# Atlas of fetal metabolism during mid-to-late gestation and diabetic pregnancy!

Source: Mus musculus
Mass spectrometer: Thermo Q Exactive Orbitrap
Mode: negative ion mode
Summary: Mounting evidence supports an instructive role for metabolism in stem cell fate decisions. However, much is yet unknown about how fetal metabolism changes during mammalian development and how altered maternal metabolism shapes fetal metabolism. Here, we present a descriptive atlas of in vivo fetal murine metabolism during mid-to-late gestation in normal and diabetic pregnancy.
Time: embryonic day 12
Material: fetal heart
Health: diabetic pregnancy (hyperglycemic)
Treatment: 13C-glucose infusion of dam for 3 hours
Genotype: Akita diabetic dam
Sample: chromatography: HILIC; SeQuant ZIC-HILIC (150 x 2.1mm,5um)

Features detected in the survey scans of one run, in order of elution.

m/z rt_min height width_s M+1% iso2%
89.0340 4.42 3.8e5 16 - -
89.0231 4.47 6.9e7 19 0 -
360.0711 4.47 5.3e5 38 14 3
135.0300 4.52 4.6e5 32 7 -
130.0861 4.57 6.2e6 38 6 -
89.0147 4.57 4.6e5 16 13 -
152.0012 4.62 1.8e6 19 3 4
128.0341 4.68 1.2e6 39 7 3
202.1077 4.73 3.6e5 45 11 -
217.0823 4.78 6.6e5 32 18 12
146.9649 4.84 2.2e6 26 - -
273.0761 4.84 4.3e5 29 9 4
178.0712 4.89 6.5e5 32 6 -
116.0705 4.89 5.5e5 29 5 -
155.0088 4.95 1.3e6 32 - -
111.0188 4.95 5.6e5 29 - -
148.0427 5.00 1.4e6 19 5 4
139.0137 5.11 6.1e5 26 5 -
146.0448 5.16 2.9e6 25 6 2
203.0819 5.16 1.7e6 28 - -
373.0026 5.26 5.4e5 12 10 -
124.9902 5.26 4.8e5 22 - -
410.1251 5.37 5.9e5 41 16 4
421.0642 5.42 9.5e5 31 11 3
129.0181 5.42 5.8e5 9 - -
199.0482 5.42 4.1e5 16 - -
199.0368 5.47 6.8e7 31 5 1
399.0822 5.47 3.1e7 25 12 3
621.1091 5.47 8.3e5 22 19 5
407.0679 5.47 7.5e5 25 12 4
199.0674 5.53 5.8e5 25 5 -
199.0079 5.53 4.7e5 31 - -
199.0464 5.53 4.1e5 28 - -
391.0645 5.58 3.6e6 19 12 3
191.0189 5.63 8.0e6 31 7 1
129.0181 5.63 3.1e6 34 5 1
383.0464 5.63 7.2e5 19 13 -
632.1723 5.63 3.9e5 120 - -
116.0705 5.68 3.6e6 25 5 -
243.0619 5.68 3.9e5 34 11 5
221.0190 5.73 6.3e5 43 - -
187.0967 5.78 1.1e6 31 9 -
376.1180 5.84 8.8e5 31 17 4
373.0025 5.84 8.4e5 19 12 5
294.9931 5.84 4.3e5 25 - -
114.0549 5.99 7.0e6 25 5 1
149.0444 6.09 6.3e5 25 5 -
151.0601 6.09 4.8e5 22 7 -
105.0181 6.09 3.5e5 25 - -
120.0654 6.15 5.2e6 19 4 1
180.0657 6.15 2.9e6 23 9 -
94.9793 6.15 2.1e6 372 - -
179.0552 6.20 1.1e6 35 8 -
136.0320 6.20 8.6e5 10 - -
139.0421 6.20 8.4e5 10 - -
264.0895 6.26 7.3e5 19 15 -
222.0978 6.31 2.5e6 26 8 1
101.0231 6.31 1.6e6 26 4 -
139.0421 6.31 1.2e6 16 - -
138.0388 6.31 5.8e5 22 - -
220.1184 6.31 5.3e5 26 9 -
136.0321 6.37 1.3e6 36 18 -
164.0376 6.37 4.6e5 19 - -
173.0922 6.42 1.4e6 19 7 -
287.0519 6.47 1.3e6 23 13 3
362.1025 6.47 3.7e5 23 15 -
163.0238 6.52 3.6e6 26 5 1
103.0024 6.52 6.0e5 26 3 -
173.0810 6.58 7.0e5 26 11 -
197.0213 6.63 4.7e5 20 - -
96.9685 6.69 2.8e6 10 - -
181.0709 6.69 1.2e6 29 12 6
325.0943 6.69 4.5e5 13 19 9
167.0200 6.69 3.6e5 26 - -
135.0287 6.79 1.6e7 48 - -
411.0822 6.79 4.0e5 22 14 -
262.9957 6.79 3.8e5 19 15 -
260.9977 6.79 3.7e5 16 - -
288.9927 6.79 3.6e5 22 11 90
223.0679 6.85 2.3e6 15 - -
165.0394 6.85 2.2e6 22 5 -
225.0650 6.85 7.2e5 15 - -
94.9238 6.85 6.0e5 22 - -
220.0576 6.85 5.5e5 15 18 35
282.1192 6.85 4.8e5 32 23 13
285.0452 6.85 4.5e5 15 - -
156.0422 6.85 4.2e5 15 - -
96.9685 6.90 2.0e7 22 1 31
245.0430 6.90 1.3e7 18 12 31
217.0478 6.90 1.1e7 15 12 34
208.9339 6.90 2.7e6 15 - -
129.0181 6.90 2.0e6 22 5 -
320.0927 6.90 1.6e6 18 22 13
324.1158 6.90 1.6e6 18 5 36
157.0356 6.90 1.6e6 15 13 -
246.0568 6.90 1.5e6 25 - -
248.0533 6.90 1.5e6 18 - -
280.1035 6.90 1.2e6 15 24 11
210.9309 6.90 1.1e6 15 - -
319.0990 6.90 1.1e6 22 - -
